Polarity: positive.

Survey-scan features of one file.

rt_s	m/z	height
896	265.255	2.1e1
896	304.970	2.1e1
896	146.985	1.6e1
896	650.648	1.5e1
896	518.487	1.4e1
896	223.988	3.5e1
896	485.287	3.4e1
896	110.017	2.3e1
896	496.480	2.2e1
896	616.567	1.3e1
896	648.641	1.2e1
897	186.981	4.6e1
897	606.608	2.1e1
897	839.502	9.1e0
897	449.261	3.8e1
897	145.958	3.5e1
897	138.982	2.4e1
897	560.522	2.3e1
897	544.195	1.1e1
897	689.114	1.0e1
898	467.276	4.2e1
898	115.965	3.8e1
898	624.637	2.0e1
898	621.616	1.3e1
898	639.142	2.9e1
898	635.614	1.1e1
899	314.281	4.3e1
899	498.485	1.6e1
899	682.146	1.3e1
899	494.469	2.3e1
899	581.575	1.2e1
900	395.366	3.0e1
900	552.538	2.1e1
900	156.994	1.8e1
900	624.619	1.7e1
900	538.207	1.4e1
900	455.408	1.3e1
900	548.509	2.1e1
900	244.891	2.0e1
900	526.541	1.9e1
900	146.979	1.8e1
900	642.122	1.2e1
901	113.966	2.2e1
901	113.519	1.3e1
901	543.199	3.2e1
901	542.196	2.9e1
901	492.447	2.3e1
901	632.596	2.3e1
901	102.085	1.0e1
902	284.909	4.4e1
902	454.410	3.4e1
902	540.538	2.3e1
902	340.167	2.1e1
902	212.196	1.7e1
902	520.492	1.6e1
902	156.985	1.5e1
902	790.529	1.4e1
902	399.392	4.6e1
902	263.239	3.3e1
902	138.977	2.7e1
902	536.519	2.5e1
902	550.532	2.4e1
902	212.201	2.1e1
902	634.620	2.0e1
902	630.589	1.2e1
903	485.286	4.2e1
903	241.885	2.6e1
903	564.541	2.6e1
903	100.961	2.5e1
903	182.192	1.3e1
903	338.167	4.2e1
903	522.498	2.8e1
903	377.319	2.6e1
903	580.210	2.3e1
903	544.467	2.1e1
903	578.179	1.4e1
903	137.969	1.3e1
904	165.993	4.4e1
904	606.579	2.8e1
904	138.984	2.4e1
904	319.300	2.4e1
904	495.486	1.5e1
904	144.981	5.0e1
904	101.009	3.7e1
904	594.590	3.3e1
904	713.474	3.2e1
904	534.494	3.2e1
904	311.264	2.9e1
904	560.515	2.7e1
904	662.638	1.8e1
904	291.609	1.3e1
905	182.963	6.0e1
905	730.502	2.9e1
905	524.517	2.5e1
905	610.621	2.3e1
905	549.518	1.8e1
905	124.965	1.8e1
905	736.475	4.9e1
905	142.990	4.6e1
905	522.507	3.1e1
905	580.198	1.7e1
905	185.992	1.2e1
906	115.966	5.7e1
906	533.420	3.7e1
906	592.583	2.8e1
906	590.566	2.4e1
906	602.568	2.3e1
906	511.494	1.3e1
906	634.630	2.3e1
906	551.426	2.1e1
906	494.807	2.1e1
906	621.264	2.0e1
906	577.547	1.7e1
906	579.554	1.4e1
906	265.246	1.4e1
907	580.569	3.2e1
907	622.634	3.0e1
907	596.605	2.1e1
907	482.477	2.0e1
907	551.413	1.6e1
907	102.510	9.1e0
907	114.017	3.5e1
907	449.254	2.6e1
907	100.956	2.0e1
907	607.615	1.6e1
908	145.957	5.0e1
908	510.490	2.8e1
908	606.590	2.7e1
908	554.564	2.2e1
908	580.198	1.7e1
908	616.569	1.6e1
908	136.022	1.2e1
908	291.265	3.9e1
908	241.889	3.3e1
908	564.550	2.9e1
908	182.189	1.9e1
908	609.597	1.6e1
909	467.269	3.8e1
909	566.561	3.4e1
909	604.584	2.9e1
909	109.520	1.1e1
909	144.985	5.3e1
909	494.472	2.6e1
909	239.230	1.4e1
909	466.432	1.4e1
910	536.512	3.3e1
910	565.549	2.0e1
910	185.994	1.7e1
910	284.909	4.8e1
910	548.509	3.4e1
910	520.496	3.0e1
910	975.561	2.2e1
910	561.504	1.9e1
911	110.019	4.8e1
911	284.915	4.3e1
911	146.980	3.5e1
911	546.502	3.2e1
911	664.654	2.5e1
911	632.597	2.1e1
911	433.231	1.1e1
911	496.488	2.8e1
911	465.265	2.8e1
911	117.962	2.7e1
911	526.531	2.4e1
911	554.434	1.5e1
912	245.881	4.2e1
912	101.011	3.5e1
912	534.501	3.3e1
912	639.664	1.0e1
912	623.632	2.1e1
912	112.966	1.5e1
912	111.278	1.4e1
913	113.965	2.9e1
913	594.587	2.5e1
913	380.340	2.1e1
913	113.518	1.8e1
913	617.414	3.5e1
913	594.580	3.5e1
913	600.419	1.9e1
913	553.547	1.9e1
913	523.493	1.8e1
913	866.563	9.1e0
914	101.508	4.4e1
914	101.008	3.2e1
914	183.968	1.7e1
914	145.956	5.4e1
914	485.287	3.0e1
914	156.993	2.8e1
914	551.518	1.7e1
914	537.534	1.4e1
914	619.439	1.2e1
914	158.960	1.2e1
914	105.955	9.1e0
915	524.507	3.5e1
915	566.553	3.5e1
915	562.525	3.0e1
915	650.661	2.3e1
915	532.485	1.8e1
915	140.955	1.6e1
915	607.600	1.6e1
